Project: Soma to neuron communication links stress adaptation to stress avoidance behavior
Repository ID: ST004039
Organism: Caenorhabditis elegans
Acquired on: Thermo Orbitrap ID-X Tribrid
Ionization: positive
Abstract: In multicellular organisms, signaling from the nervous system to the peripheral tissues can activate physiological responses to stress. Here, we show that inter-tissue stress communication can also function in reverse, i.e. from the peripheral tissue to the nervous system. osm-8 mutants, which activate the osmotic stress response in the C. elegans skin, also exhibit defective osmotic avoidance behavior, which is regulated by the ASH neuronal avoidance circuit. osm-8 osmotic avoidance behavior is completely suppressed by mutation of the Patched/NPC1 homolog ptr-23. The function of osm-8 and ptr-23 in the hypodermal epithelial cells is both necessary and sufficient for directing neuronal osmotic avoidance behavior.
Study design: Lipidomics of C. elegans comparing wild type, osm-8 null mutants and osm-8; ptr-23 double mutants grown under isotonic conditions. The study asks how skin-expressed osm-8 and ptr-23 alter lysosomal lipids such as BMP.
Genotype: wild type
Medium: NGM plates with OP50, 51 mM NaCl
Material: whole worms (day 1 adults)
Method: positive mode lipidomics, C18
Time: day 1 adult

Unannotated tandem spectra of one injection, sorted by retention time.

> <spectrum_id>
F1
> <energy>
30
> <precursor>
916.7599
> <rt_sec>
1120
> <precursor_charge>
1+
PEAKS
617.4744(44)
293.2117(100)
220.9983(32)
113.0592(45)
//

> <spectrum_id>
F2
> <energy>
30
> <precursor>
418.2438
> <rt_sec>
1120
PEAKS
102.1279(41)
93.1296(21)
88.1117(100)
74.0964(26)
//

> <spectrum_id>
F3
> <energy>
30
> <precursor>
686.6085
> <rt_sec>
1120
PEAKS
410.3336(85)
373.2101(72)
136.0641(63)
93.8794(81)
88.1121(100)
//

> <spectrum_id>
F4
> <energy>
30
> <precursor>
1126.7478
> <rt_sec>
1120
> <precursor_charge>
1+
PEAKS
685.6744(8)
517.3502(7)
498.0208(8)
492.5674(7)
457.7811(7)
133.0653(17)
119.0854(100)
//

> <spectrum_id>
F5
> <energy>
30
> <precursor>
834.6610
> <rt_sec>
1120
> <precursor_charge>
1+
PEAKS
575.4780(48)
521.4541(63)
462.8428(49)
432.7059(51)
184.0735(100)
121.1010(54)
109.1015(69)
97.1006(50)
95.0852(54)
91.0545(55)
//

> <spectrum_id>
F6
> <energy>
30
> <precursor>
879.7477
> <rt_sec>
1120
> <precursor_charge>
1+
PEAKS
550.5008(48)
492.8552(45)
248.9554(41)
123.1163(46)
95.0856(100)
//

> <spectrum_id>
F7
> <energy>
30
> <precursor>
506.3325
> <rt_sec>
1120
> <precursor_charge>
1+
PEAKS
158.8398(13)
102.1279(16)
88.1119(100)
59.0605(14)
//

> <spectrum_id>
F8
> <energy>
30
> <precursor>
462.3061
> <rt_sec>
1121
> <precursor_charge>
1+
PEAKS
360.0358(23)
250.0068(20)
102.1274(49)
88.1118(100)
//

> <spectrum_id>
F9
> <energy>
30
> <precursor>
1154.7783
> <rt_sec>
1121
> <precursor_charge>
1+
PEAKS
591.8773(53)
517.3538(76)
509.0170(55)
133.0649(100)
//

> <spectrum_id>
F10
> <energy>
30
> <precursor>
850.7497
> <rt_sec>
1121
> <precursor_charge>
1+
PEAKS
623.2896(40)
575.5033(100)
573.4894(73)
547.4749(77)
535.4706(77)
135.1166(37)
95.0857(48)
//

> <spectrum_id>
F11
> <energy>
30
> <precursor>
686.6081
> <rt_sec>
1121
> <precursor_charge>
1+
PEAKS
571.0501(91)
397.3318(95)
157.6848(85)
82.8104(86)
82.3800(87)
79.1177(100)
//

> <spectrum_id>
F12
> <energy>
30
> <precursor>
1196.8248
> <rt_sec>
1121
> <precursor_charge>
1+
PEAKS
594.3250(95)
244.7603(100)
226.5597(86)
203.1782(92)
183.6482(91)
160.6649(100)
142.2497(84)
//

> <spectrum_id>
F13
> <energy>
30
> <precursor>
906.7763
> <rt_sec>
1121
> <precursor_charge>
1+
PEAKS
549.4812(91)
317.2132(83)
276.2854(87)
121.1011(74)
95.0855(100)
//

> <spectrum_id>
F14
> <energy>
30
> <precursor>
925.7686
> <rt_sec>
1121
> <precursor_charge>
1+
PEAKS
562.4291(100)
320.9613(84)
202.8201(93)
200.8307(90)
//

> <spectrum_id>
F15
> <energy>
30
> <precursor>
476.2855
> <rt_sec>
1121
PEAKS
218.3419(30)
208.1552(34)
174.6725(33)
109.8647(27)
88.1120(100)
//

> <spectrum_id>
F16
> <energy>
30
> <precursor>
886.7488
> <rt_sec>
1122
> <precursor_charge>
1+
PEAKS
787.5068(41)
549.4904(72)
469.8461(31)
285.8578(34)
184.0737(100)
161.1327(38)
109.1015(35)
//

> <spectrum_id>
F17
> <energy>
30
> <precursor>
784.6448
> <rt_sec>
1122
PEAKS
720.4374(40)
465.3947(100)
427.5423(55)
184.0729(94)
149.7733(40)
130.3420(43)
124.5454(39)
117.5899(39)
//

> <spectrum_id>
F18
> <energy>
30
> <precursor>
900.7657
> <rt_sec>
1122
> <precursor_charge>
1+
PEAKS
180.2192(66)
178.0181(73)
135.1173(100)
95.0851(100)
//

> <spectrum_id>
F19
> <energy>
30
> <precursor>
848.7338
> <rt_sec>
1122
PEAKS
589.5161(36)
587.5035(45)
557.1020(33)
529.4280(58)
184.0736(100)
135.1179(46)
121.1011(71)
109.1010(55)
95.0854(52)
93.0703(38)
//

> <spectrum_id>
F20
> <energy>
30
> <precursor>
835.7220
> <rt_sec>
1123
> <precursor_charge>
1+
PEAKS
794.6082(73)
776.6011(100)
464.9431(14)
250.1086(21)
184.0740(19)
118.0130(14)
//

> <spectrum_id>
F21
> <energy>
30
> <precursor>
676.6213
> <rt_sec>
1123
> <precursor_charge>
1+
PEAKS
676.6260(100)
433.3167(12)
239.1286(11)
88.1121(20)
//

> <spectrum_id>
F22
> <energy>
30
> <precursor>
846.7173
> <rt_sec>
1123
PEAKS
684.6647(7)
385.0894(6)
371.8549(6)
265.8477(5)
185.0758(8)
184.0730(100)
101.9702(6)
//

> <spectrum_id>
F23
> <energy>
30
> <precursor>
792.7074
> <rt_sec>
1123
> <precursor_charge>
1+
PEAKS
646.6873(41)
501.8173(42)
488.8485(45)
331.0733(39)
330.1770(43)
184.0740(88)
172.1349(41)
156.8703(37)
102.1277(100)
//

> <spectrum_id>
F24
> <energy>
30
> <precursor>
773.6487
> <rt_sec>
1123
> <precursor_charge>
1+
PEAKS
688.6182(23)
628.4478(16)
184.0733(100)
121.3539(16)
104.7051(15)
//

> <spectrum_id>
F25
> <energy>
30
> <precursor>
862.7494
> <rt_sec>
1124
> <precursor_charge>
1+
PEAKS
669.2296(32)
587.5048(100)
559.4731(99)
547.4738(72)
261.2235(40)
184.0738(82)
149.1314(37)
135.1166(30)
109.1013(38)
95.0858(53)
//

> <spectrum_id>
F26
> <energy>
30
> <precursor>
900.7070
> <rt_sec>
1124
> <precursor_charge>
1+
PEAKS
633.4236(82)
561.4869(93)
184.0752(100)
109.1015(79)
106.1371(90)
95.0859(92)
//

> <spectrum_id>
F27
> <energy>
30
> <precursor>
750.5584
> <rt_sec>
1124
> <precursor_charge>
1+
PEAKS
88.1119(100)
//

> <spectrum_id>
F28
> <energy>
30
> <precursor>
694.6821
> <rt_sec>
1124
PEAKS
575.4998(42)
494.0956(25)
409.4493(24)
409.3313(100)
381.2967(32)
138.9122(23)
95.0858(30)
//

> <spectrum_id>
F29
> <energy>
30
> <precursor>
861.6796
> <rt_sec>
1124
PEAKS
728.0033(16)
212.7368(14)
185.1150(13)
184.0730(100)
173.6285(14)
//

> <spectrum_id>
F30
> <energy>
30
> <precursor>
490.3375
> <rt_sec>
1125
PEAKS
407.8335(24)
88.1119(100)
85.0564(27)
59.0603(50)
//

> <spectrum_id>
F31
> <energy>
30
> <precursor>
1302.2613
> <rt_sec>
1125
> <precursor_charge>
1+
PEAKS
949.5811(9)
647.5689(10)
618.6159(12)
315.0121(9)
268.2636(8)
250.2534(100)
220.0403(10)
//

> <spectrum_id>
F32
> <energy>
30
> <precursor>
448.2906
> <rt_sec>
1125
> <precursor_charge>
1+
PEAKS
245.0641(10)
235.2954(13)
133.9310(10)
120.1168(12)
88.1119(100)
//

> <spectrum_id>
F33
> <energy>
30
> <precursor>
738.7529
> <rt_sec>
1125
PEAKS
623.4960(6)
109.1014(6)
103.1314(17)
102.1275(100)
//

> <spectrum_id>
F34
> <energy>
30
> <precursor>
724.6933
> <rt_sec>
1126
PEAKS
89.1154(7)
88.1119(100)
//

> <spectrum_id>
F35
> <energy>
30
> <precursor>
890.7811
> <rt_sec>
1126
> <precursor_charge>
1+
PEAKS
293.2110(49)
184.0736(100)
146.3400(44)
//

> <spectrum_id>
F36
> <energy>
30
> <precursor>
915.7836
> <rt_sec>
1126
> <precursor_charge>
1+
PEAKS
622.8605(26)
509.4565(28)
293.2117(100)
226.2372(24)
191.7867(23)
109.1008(34)
//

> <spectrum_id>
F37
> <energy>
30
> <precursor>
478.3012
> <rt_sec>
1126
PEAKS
88.1119(100)
//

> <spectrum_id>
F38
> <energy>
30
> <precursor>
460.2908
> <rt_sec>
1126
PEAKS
383.3170(100)
364.0229(28)
159.0654(85)
119.0856(100)
102.1275(66)
95.0856(26)
88.1120(86)
//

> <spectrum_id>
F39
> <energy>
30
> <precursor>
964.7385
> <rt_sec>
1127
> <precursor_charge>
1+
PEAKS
833.8968(95)
193.5625(100)
//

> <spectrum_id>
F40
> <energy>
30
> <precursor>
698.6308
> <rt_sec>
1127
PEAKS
681.6573(7)
680.6544(100)
662.6439(26)
314.3051(17)
296.2946(42)
286.2737(18)
278.2841(17)
268.2632(44)
251.2366(7)
250.2527(18)
//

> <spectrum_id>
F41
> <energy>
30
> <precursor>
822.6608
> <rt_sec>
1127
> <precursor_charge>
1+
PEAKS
621.4850(69)
503.4089(100)
337.2769(56)
185.1338(59)
184.0737(53)
147.1175(53)
121.1019(58)
95.0856(68)
93.0700(94)
91.0543(49)
//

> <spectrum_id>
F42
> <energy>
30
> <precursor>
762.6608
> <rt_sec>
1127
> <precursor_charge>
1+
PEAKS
454.2500(76)
184.0728(100)
116.7888(82)
108.2703(76)
99.4552(80)
//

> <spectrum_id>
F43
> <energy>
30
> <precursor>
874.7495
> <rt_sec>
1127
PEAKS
607.6370(8)
312.6773(8)
309.3800(8)
277.0880(9)
185.1347(9)
184.0731(100)
93.9661(8)
//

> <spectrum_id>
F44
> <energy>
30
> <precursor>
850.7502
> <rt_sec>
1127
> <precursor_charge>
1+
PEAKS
843.1948(66)
573.4884(100)
325.8406(58)
303.7299(65)
231.9253(62)
184.0724(100)
//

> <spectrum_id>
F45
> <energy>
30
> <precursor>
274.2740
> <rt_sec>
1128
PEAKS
274.2738(100)
193.1223(13)
110.8066(10)
73.9088(11)
71.6044(9)
//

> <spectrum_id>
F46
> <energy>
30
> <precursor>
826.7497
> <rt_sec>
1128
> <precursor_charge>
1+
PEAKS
313.9004(6)
285.3050(7)
184.0729(16)
170.1709(8)
88.1119(100)
//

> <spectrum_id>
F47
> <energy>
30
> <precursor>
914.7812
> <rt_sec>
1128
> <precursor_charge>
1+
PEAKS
773.6482(100)
376.6247(89)
366.4744(90)
347.4628(85)
306.7827(94)
//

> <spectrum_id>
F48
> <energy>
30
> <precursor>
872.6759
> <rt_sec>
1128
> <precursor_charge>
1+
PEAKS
196.3208(9)
184.0729(100)
148.3084(8)
121.1007(12)
109.1009(13)
//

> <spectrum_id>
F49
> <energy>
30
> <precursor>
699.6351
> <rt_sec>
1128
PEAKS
681.6577(100)
680.6544(15)
663.6473(29)
297.2981(16)
296.2944(28)
286.2738(16)
278.2838(11)
269.2669(19)
268.2633(37)
250.2528(17)
//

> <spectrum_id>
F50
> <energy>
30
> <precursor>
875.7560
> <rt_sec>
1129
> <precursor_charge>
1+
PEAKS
599.5048(6)
561.4907(8)
185.0773(9)
184.0733(100)
//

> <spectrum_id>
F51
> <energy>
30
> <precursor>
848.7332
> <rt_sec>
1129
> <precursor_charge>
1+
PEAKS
589.5128(74)
529.4196(52)
184.0736(100)
135.1172(57)
119.0861(62)
95.0853(79)
//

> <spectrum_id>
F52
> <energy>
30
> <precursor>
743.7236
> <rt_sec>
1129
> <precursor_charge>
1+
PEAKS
680.6558(100)
268.2602(64)
154.9378(69)
139.8608(50)
//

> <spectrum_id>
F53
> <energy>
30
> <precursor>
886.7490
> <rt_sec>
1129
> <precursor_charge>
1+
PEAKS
798.5865(54)
573.4861(100)
567.4474(68)
135.1178(73)
131.0858(69)
121.1005(66)
119.0853(72)
107.0855(72)
105.0699(50)
95.0854(99)
//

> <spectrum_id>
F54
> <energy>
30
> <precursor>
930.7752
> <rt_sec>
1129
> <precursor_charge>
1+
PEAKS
846.7652(85)
324.7014(73)
293.2109(100)
263.7114(76)
131.0851(73)
//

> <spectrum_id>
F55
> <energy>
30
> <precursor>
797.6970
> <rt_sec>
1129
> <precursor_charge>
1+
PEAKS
553.4330(70)
553.1669(64)
297.0844(64)
184.0742(100)
173.0326(60)
//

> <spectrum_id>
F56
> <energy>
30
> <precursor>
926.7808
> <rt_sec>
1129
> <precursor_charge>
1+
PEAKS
776.0080(84)
359.6422(88)
239.6716(89)
142.5885(83)
127.0596(100)
116.6823(85)
//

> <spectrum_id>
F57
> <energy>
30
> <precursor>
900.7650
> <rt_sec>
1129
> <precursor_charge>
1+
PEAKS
563.4993(98)
148.5298(61)
107.0851(91)
95.0855(100)
//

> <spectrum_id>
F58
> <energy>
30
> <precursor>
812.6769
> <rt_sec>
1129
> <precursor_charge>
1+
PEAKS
415.5635(87)
133.4506(100)
105.6978(92)
93.3953(88)
85.8490(89)
//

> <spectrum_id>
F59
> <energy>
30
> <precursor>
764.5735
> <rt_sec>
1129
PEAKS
586.4918(5)
452.8504(5)
116.0330(6)
113.9478(5)
102.1277(100)
//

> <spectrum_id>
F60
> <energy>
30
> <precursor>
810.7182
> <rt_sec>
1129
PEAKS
491.4078(100)
184.0732(72)
135.1157(47)
131.0868(38)
112.1503(35)
109.1010(44)
95.0851(40)
//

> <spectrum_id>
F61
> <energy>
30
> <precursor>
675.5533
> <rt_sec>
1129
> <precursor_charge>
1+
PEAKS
675.5464(100)
157.7350(39)
109.1013(46)
108.3355(39)
95.0853(93)
85.1442(42)
//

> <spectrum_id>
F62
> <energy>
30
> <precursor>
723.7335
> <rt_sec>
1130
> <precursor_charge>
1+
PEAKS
586.1167(24)
88.1120(100)
80.4176(25)
//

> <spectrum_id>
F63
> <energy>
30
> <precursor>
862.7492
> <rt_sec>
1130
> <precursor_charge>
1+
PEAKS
184.0740(100)
131.0857(64)
109.1018(60)
93.0698(47)
//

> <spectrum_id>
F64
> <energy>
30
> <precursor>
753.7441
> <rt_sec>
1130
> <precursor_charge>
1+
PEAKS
325.0928(13)
314.0607(13)
144.0708(15)
128.8800(16)
103.8946(16)
88.1119(100)
//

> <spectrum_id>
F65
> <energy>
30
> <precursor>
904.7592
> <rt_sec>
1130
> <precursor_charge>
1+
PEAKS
575.5037(79)
293.2112(100)
184.0737(57)
135.1169(35)
124.1502(36)
109.1009(63)
107.0858(39)
105.0700(32)
95.0853(53)
//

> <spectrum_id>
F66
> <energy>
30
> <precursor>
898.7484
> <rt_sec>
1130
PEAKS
866.9272(31)
587.5059(81)
243.2119(41)
184.0736(100)
121.1016(52)
109.1011(52)
95.0857(95)
//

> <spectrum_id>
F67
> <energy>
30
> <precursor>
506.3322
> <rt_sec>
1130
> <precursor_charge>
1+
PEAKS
328.7043(12)
314.7379(13)
177.9030(13)
165.0094(16)
149.1755(13)
143.9342(13)
130.1232(12)
88.1118(100)
80.0183(12)
70.0780(12)
//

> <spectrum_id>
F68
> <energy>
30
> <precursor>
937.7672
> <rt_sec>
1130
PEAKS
609.4380(37)
279.2322(36)
201.1644(49)
135.1165(47)
133.1016(52)
131.0860(100)
121.1018(57)
119.0855(50)
117.0700(40)
107.0854(63)
//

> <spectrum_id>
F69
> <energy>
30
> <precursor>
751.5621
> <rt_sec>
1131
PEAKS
163.8137(5)
128.0439(5)
89.1150(11)
88.1120(100)
//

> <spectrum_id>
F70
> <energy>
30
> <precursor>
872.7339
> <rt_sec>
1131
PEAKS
872.7222(5)
833.7794(4)
309.6856(4)
184.0731(100)
105.0702(5)
//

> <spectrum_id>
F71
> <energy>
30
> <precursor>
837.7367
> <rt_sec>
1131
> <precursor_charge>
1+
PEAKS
561.4842(77)
534.4608(90)
184.0735(99)
109.1015(100)
//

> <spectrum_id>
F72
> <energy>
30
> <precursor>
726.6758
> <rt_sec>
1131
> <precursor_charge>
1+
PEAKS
708.6848(100)
690.6685(29)
570.5875(15)
314.3055(35)
296.2952(67)
278.2855(26)
88.1121(30)
//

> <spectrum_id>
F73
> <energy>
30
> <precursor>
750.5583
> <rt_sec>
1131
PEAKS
88.1120(100)
//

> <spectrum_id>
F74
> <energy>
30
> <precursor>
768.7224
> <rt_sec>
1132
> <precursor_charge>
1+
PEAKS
88.1120(100)
//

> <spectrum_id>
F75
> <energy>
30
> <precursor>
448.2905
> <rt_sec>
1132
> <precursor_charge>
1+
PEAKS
183.7040(11)
130.3621(10)
126.7586(10)
109.5635(10)
102.1278(13)
101.2706(10)
90.2907(10)
89.3904(10)
88.1119(100)
53.4880(13)
//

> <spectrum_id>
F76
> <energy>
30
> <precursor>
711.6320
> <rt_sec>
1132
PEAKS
592.5305(88)
426.3560(69)
425.3530(100)
424.3554(60)
412.3408(61)
411.3357(68)
410.3358(49)
301.8187(32)
266.0056(31)
85.0649(49)
//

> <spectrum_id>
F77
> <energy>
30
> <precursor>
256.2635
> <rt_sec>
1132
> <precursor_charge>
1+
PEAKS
256.2640(100)
123.3348(9)
66.2834(11)
//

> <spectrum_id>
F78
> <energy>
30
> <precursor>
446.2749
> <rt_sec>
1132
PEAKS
239.6966(17)
173.7753(18)
134.3973(17)
102.1275(39)
88.6392(19)
88.1122(100)
83.5958(22)
57.6212(19)
//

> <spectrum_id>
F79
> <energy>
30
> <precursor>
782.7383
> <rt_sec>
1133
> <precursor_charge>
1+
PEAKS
116.1330(5)
102.1275(100)
//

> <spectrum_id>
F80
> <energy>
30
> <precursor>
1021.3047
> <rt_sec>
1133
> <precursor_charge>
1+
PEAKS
638.4533(100)
306.3347(98)
//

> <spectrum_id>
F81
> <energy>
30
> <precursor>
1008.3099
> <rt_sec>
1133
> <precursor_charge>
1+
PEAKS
846.5782(85)
600.5077(89)
311.2033(97)
308.2952(100)
//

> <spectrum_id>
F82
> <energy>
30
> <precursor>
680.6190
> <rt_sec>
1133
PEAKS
645.5867(46)
495.2656(59)
383.3520(53)
337.2724(41)
303.2334(100)
285.2212(87)
135.1176(38)
121.1009(52)
95.0854(54)
88.1121(69)
//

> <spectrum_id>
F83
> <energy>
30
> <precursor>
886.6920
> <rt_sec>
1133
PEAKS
567.4424(96)
184.0738(57)
149.1324(60)
135.1177(63)
123.1175(54)
121.1010(78)
119.0853(64)
105.0698(78)
95.0855(100)
93.0699(75)
//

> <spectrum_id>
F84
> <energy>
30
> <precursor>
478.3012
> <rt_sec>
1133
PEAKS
88.1119(100)
//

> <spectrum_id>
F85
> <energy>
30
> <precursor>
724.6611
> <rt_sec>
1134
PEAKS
362.8558(85)
155.8371(91)
95.0259(100)
88.1121(95)
//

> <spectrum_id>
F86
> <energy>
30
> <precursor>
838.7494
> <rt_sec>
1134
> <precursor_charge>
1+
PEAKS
664.1506(80)
562.4882(98)
523.4728(100)
408.0382(69)
211.9245(78)
124.9550(61)
//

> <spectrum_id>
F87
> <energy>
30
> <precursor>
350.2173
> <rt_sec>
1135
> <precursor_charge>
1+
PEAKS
339.8846(81)
123.5222(100)
75.2188(87)
63.9281(90)
//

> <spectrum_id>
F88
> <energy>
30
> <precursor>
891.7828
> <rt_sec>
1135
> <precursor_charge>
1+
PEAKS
751.6649(98)
467.4452(92)
325.2731(53)
277.2148(64)
261.2211(52)
184.0741(100)
135.1164(57)
121.1011(88)
109.1014(78)
95.0853(79)
//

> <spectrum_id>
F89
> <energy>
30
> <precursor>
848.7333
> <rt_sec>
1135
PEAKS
619.4725(63)
589.5168(100)
535.4684(69)
529.4242(78)
184.0741(88)
133.1014(68)
121.1015(67)
119.0851(63)
109.1015(64)
105.0699(64)
//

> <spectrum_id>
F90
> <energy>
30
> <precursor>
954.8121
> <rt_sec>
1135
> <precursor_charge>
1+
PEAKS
708.3118(83)
469.8844(100)
428.2876(86)
185.8728(80)
//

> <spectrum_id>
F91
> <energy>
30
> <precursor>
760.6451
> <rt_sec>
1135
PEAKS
517.4285(100)
491.4070(53)
465.3940(91)
437.3652(53)
184.0743(80)
133.0862(60)
109.1008(70)
95.0858(75)
89.0599(58)
81.0699(71)
//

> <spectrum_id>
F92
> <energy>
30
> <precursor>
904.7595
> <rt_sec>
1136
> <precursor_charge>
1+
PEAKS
601.4837(67)
575.5024(89)
293.2095(49)
277.2169(76)
261.2209(48)
149.1324(51)
121.1017(53)
109.1014(88)
107.0854(57)
95.0854(100)
//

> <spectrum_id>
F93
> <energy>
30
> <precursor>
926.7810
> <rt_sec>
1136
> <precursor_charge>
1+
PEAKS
899.6801(91)
742.1622(100)
623.5072(99)
270.2082(82)
175.1480(81)
121.1004(97)
119.0848(94)
//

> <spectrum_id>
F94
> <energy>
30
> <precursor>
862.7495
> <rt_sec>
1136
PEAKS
601.5234(92)
587.5075(70)
549.4861(79)
547.4645(99)
545.4595(58)
184.0734(100)
135.1168(61)
121.1007(77)
109.1014(82)
95.0854(82)
//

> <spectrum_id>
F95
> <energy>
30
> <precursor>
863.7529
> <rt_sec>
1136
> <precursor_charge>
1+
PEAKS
561.4874(100)
349.1127(40)
196.7663(39)
184.0746(61)
123.1175(44)
95.0853(47)
//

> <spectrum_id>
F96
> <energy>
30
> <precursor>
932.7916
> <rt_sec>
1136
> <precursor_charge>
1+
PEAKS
537.5092(77)
382.0356(65)
351.6917(82)
223.1110(78)
121.1007(94)
102.1274(100)
//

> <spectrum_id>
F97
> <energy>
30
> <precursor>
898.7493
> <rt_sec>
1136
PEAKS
783.1674(18)
561.4926(29)
267.2060(15)
245.8307(15)
184.0735(100)
121.8392(18)
95.0859(27)
//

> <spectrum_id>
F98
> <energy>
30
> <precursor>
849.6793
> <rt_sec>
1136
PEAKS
530.4297(57)
483.0765(45)
282.9491(51)
205.7785(49)
200.7820(50)
184.0736(87)
135.1173(63)
109.1007(58)
95.0856(81)
93.0698(100)
//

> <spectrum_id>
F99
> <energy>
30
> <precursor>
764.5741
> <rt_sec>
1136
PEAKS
346.7254(5)
285.2410(5)
132.8468(5)
102.1275(100)
//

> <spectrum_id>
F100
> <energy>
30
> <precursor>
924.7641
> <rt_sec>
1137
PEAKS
589.5131(56)
201.1643(65)
184.0732(100)
145.1016(72)
133.1010(65)
131.0858(98)
119.0852(94)
117.0703(76)
109.1013(67)
107.0855(84)
//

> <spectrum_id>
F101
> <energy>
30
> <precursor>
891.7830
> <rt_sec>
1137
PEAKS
751.6712(42)
665.4560(49)
589.4224(94)
575.5024(52)
567.4485(38)
467.4518(46)
184.0742(100)
121.1017(36)
109.1010(61)
95.0853(51)
//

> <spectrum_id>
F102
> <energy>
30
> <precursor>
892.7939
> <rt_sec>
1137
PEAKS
860.1919(37)
751.6562(96)
549.4837(36)
467.4466(85)
184.0742(58)
147.1179(40)
119.0863(51)
111.1166(37)
109.1012(100)
95.0852(82)
//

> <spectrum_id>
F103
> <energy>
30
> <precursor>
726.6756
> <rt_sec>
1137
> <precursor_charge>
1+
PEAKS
579.7441(79)
461.1602(84)
118.9407(76)
88.1119(100)
76.9637(68)
//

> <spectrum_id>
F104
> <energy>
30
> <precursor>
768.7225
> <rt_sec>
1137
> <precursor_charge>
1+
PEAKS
587.7697(8)
351.8481(9)
319.6009(8)
88.1120(100)
//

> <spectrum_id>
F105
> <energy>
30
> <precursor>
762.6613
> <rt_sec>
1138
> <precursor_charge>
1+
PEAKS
394.9920(90)
314.9327(83)
184.0742(100)
163.1746(72)
85.0031(78)
//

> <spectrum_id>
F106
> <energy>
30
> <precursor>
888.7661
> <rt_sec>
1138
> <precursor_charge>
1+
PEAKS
550.4916(82)
549.4896(86)
354.7109(57)
287.2367(54)
143.0856(65)
121.1016(67)
119.0854(71)
95.0854(100)
93.0696(74)
//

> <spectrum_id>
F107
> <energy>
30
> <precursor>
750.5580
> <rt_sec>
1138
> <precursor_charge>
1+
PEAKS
88.1119(100)
//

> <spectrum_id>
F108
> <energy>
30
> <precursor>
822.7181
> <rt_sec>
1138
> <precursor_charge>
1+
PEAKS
589.5220(87)
563.6873(58)
563.4955(76)
194.9176(49)
184.0732(100)
161.0657(47)
121.9035(44)
121.1007(58)
95.0858(75)
//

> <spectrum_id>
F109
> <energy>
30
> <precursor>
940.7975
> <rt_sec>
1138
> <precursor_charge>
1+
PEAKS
862.8906(79)
589.5129(100)
497.0048(80)
180.8417(70)
141.8471(77)
135.1162(71)
119.8677(70)
109.1007(89)
//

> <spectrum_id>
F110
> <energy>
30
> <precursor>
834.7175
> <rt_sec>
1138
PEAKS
781.4921(30)
763.4524(28)
575.4969(31)
549.4545(100)
535.4396(50)
488.7812(29)
277.3023(29)
184.0736(32)
//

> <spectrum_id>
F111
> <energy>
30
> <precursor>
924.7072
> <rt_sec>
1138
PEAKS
331.6996(38)
184.0737(50)
173.1323(49)
159.1167(48)
135.1166(45)
131.0860(100)
121.1011(86)
119.0854(84)
109.1015(61)
107.0856(63)
//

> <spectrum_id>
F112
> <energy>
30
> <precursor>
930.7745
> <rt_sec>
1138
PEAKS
506.0015(60)
325.8168(61)
293.2105(100)
252.3126(55)
190.8484(62)
109.1016(52)
102.1274(56)
//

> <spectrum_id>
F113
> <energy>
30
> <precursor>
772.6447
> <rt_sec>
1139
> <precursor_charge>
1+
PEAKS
479.4059(41)
453.3933(82)
201.1640(39)
184.0735(100)
135.1172(65)
131.0862(61)
121.1017(65)
95.0856(62)
93.0697(47)
81.0699(44)
//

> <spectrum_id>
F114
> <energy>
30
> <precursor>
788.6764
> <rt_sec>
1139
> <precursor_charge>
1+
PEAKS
462.5019(32)
355.3311(28)
184.0737(100)
162.1511(31)
121.8741(32)
//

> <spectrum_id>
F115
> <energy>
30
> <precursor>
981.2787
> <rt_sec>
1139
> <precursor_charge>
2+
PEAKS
1629.3772(44)
573.4872(100)
359.0269(59)
355.0687(49)
289.7544(33)
177.4761(42)
//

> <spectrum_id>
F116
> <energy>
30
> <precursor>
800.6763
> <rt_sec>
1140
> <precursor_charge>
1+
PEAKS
667.4612(16)
643.9306(18)
480.4153(17)
383.2483(15)
352.1626(16)
184.0732(100)
175.0788(16)
152.1081(17)
123.1163(26)
//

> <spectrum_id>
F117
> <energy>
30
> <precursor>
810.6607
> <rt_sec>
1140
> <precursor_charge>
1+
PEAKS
723.5334(56)
340.3229(100)
184.0735(63)
135.1170(65)
134.1505(59)
//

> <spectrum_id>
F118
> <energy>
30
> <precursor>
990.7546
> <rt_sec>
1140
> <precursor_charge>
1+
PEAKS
614.5878(43)
430.2680(52)
294.8852(39)
282.2795(100)
118.1239(38)
109.1010(92)
//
